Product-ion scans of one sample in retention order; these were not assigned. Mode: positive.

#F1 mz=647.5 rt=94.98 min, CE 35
361.3:5 377.0:6 427.3:7 435.5:7 481.5:14 547.8:5 611.7:56 629.1:100 629.8:7

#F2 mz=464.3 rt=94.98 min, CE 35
292.3:4 310.4:36 446.3:100

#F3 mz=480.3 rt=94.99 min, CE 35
159.2:22 184.2:12 196.1:11 207.8:7 240.1:6 262.4:5 265.3:25 299.3:11 324.6:5 328.9:27 332.6:9 334.0:13 339.4:11 395.6:17 427.4:31 430.4:5 431.3:11 445.4:18 449.3:20 462.1:100 462.9:56 463.6:8

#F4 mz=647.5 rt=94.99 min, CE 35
199.2:3 259.3:11 291.3:3 293.6:12 337.3:14 354.5:5 359.9:14 393.5:24 434.5:5 476.4:6 546.2:5 572.5:8 573.6:15 594.7:5 602.4:10 612.4:52 630.5:100

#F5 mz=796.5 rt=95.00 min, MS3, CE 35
778.3:100

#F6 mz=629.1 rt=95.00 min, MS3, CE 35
188.8:5 231.2:16 247.3:10 311.4:25 385.3:18 387.5:24 393.3:18 423.5:17 458.4:24 501.3:30 503.6:47 537.4:44 555.5:15 573.2:15 593.7:16 611.0:100 611.7:40

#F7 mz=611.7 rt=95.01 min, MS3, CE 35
249.4:47 262.5:7 277.1:20 293.6:20 385.8:17 419.8:21 501.3:100 503.2:7 555.9:8

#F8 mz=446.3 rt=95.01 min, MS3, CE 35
292.4:100

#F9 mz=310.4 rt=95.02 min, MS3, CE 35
95.2:26 96.9:11 100.1:19 109.1:37 114.2:29 200.1:8 266.5:26 292.4:100

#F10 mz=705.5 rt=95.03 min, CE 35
353.2:89 353.9:10 375.4:7 409.3:100 410.3:10 547.4:26 548.4:14 587.4:6 594.4:5 605.5:17 687.6:28 688.5:4 689.2:7

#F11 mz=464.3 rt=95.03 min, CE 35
292.4:4 310.5:30 446.4:100

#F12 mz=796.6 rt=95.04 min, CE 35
501.2:4 577.3:4 580.5:3 629.0:4 778.4:100

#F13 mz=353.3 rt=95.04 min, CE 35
335.4:100

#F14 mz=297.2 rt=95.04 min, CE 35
139.1:4 197.0:4 239.2:9 255.5:6 279.2:100

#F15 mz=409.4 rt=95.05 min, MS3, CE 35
353.4:100

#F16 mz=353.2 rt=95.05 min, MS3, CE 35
320.5:21 335.5:100

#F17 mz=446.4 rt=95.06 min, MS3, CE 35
292.4:100

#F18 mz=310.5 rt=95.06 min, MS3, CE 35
109.1:41 123.1:79 156.0:100 226.1:36 292.4:86

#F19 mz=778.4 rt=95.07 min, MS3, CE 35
293.3:100 503.5:93

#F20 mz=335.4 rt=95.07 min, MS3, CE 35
163.2:6 175.0:3 193.3:4 221.3:4 231.3:4 237.4:4 241.1:9 259.4:7 265.3:4 277.2:100 317.1:3

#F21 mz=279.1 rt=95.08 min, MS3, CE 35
95.0:8 97.1:5 110.7:5 123.0:5 134.9:8 137.1:11 141.0:15 149.0:5 151.2:13 165.1:11 177.2:8 178.8:9 183.0:7 203.2:30 208.7:12 221.1:100 221.7:24 223.2:11 232.9:6 237.3:55 243.3:73 261.3:95

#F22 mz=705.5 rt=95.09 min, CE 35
235.3:4 301.3:13 333.4:3 353.3:100 373.3:6 375.3:11 407.2:8 409.3:91 529.6:9 537.8:3 547.4:18 587.5:6 605.6:21 606.8:6 668.8:8 687.6:31 688.7:13

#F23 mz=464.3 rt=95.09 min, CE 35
310.4:29 446.4:100

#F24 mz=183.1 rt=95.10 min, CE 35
128.9:10 146.8:47 165.0:100

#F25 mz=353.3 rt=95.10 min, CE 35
261.3:3 335.3:100

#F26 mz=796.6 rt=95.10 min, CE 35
326.2:4 590.5:4 623.3:5 755.5:4 769.7:4 778.4:100

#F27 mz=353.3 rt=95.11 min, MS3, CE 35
331.7:100 335.3:43

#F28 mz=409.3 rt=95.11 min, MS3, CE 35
335.2:8 353.2:100 353.9:5 391.1:9

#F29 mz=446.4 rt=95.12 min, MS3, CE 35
292.4:100

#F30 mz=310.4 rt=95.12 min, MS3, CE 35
109.2:49 110.7:44 242.0:57 266.5:100

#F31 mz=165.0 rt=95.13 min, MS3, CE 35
86.9:5 129.0:37 146.9:100

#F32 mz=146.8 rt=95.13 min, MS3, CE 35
69.0:100 129.0:21

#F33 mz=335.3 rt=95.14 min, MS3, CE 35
107.0:3 199.2:4 207.2:4 231.1:4 241.2:4 277.3:100

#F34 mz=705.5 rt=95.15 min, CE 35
335.5:10 336.6:3 338.1:3 353.3:89 354.4:13 375.3:22 376.6:5 393.4:4 409.3:100 410.3:3 481.5:6 506.5:6 547.5:16 548.4:5 560.6:6 605.6:47 617.9:6 687.1:16 687.8:52 688.7:15

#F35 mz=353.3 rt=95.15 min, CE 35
335.3:100

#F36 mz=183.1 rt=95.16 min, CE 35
128.9:10 146.8:47 164.9:100

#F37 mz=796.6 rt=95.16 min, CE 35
611.4:4 615.8:6 621.5:3 666.3:4 778.4:100

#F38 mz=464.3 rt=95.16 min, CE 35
310.4:6 312.4:7 423.1:23 447.5:25 448.4:100 449.4:4

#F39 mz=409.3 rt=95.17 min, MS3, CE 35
194.9:12 250.7:14 296.8:35 353.3:100

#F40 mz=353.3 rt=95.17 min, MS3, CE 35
235.2:100 335.6:53

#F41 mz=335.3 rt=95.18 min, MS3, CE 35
149.0:4 160.9:4 173.2:6 181.1:3 185.2:3 209.2:5 211.2:10 235.3:7 241.2:14 259.3:12 277.3:100

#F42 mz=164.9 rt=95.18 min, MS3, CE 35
84.6:3 128.7:17 146.9:100

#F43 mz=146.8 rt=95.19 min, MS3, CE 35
68.9:100 128.9:14

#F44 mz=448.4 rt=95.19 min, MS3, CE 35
142.0:5 250.9:5 292.4:6 294.2:100 369.4:8 405.6:16 430.4:11

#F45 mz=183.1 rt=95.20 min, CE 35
129.0:12 146.9:54 165.0:100

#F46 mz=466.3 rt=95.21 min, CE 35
173.0:3 310.4:8 312.4:4 423.3:26 448.3:100 449.1:3

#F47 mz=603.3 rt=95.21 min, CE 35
193.0:4 199.2:6 224.9:5 237.1:10 261.4:4 269.3:44 284.2:6 287.0:24 303.5:6 317.5:17 335.1:8 343.4:10 361.4:100 395.7:6 423.3:7 431.1:7 441.1:10 476.2:7 559.4:3 571.6:6 584.5:21 585.4:26

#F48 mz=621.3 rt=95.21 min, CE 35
188.1:7 189.2:6 227.0:4 269.2:4 287.4:7 310.5:6 311.5:6 353.2:7 361.4:15 374.8:3 383.5:7 463.5:9 479.5:5 480.4:4 485.2:4 575.2:5 579.3:8 585.5:11 594.3:3 602.3:23 603.4:100 605.0:7

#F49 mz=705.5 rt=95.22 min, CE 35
353.3:72 354.4:22 375.5:9 409.4:100 410.4:12 547.4:12 548.5:4 587.4:3 605.5:28 606.5:6 687.6:39 688.8:11 689.6:6 705.6:4

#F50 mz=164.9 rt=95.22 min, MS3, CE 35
68.9:6 129.0:39 146.9:100

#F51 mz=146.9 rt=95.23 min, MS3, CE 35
68.8:100 111.1:21 129.0:90

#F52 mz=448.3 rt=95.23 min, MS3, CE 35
154.6:38 251.4:13 292.4:9 293.4:92 294.4:100 320.8:13 335.5:11 368.4:19 405.3:5 410.3:39

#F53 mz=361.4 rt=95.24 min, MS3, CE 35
147.1:42 173.1:20 191.1:14 245.3:7 259.4:6 269.5:100 271.7:17 287.3:39

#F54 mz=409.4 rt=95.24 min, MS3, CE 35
195.2:24 335.3:10 353.3:100 354.3:7

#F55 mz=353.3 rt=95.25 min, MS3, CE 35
236.1:100

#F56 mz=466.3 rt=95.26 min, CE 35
310.8:5 423.1:35 425.4:5 446.2:4 447.4:34 448.3:100

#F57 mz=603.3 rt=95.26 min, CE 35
239.3:22 259.4:12 269.3:98 286.8:17 287.4:15 325.0:24 335.3:20 343.5:21 361.4:86 418.6:32 441.4:42 443.5:20 449.2:51 451.7:35 452.8:29 512.1:63 516.5:13 553.3:12 575.9:17 585.1:100 585.7:48 586.9:30

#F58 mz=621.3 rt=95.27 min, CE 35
267.0:88 269.5:100 309.9:10 311.1:65 319.3:70 330.1:31 361.2:66 363.2:30 379.4:42 437.3:15 454.3:22 461.1:8 463.4:47 472.3:44 516.7:35 563.8:14 574.8:10 585.0:72 586.0:87 590.2:18 603.3:86 604.0:45

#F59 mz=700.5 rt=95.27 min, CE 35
202.9:66 387.3:27 389.3:100 391.4:74 483.0:9 503.0:10 546.2:36 561.5:68 572.7:25 601.8:16 631.8:65

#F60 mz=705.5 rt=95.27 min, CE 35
319.1:12 335.3:4 353.4:87 354.4:18 376.7:4 409.2:100 410.4:19 530.9:5 547.5:41 565.4:6 590.3:9 594.0:12 605.7:40 621.5:6 628.2:13 644.6:6 646.7:14 649.2:10 663.4:3 670.7:6 687.6:26 689.6:11

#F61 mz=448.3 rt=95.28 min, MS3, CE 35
139.0:5 155.2:7 251.0:32 292.3:65 293.6:100 294.5:52 312.3:5 350.3:3

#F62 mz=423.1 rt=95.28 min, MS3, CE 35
172.9:100 183.4:18 297.0:13 324.9:30 367.0:19

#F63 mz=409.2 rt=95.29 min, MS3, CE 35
282.2:50 320.0:92 353.7:100

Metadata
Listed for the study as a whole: food metagenome, blank sample
Instrument: LTQ-FT (Thermo Fisher Scientific)
Run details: food: Pork hum; organism: food metagenome
Study: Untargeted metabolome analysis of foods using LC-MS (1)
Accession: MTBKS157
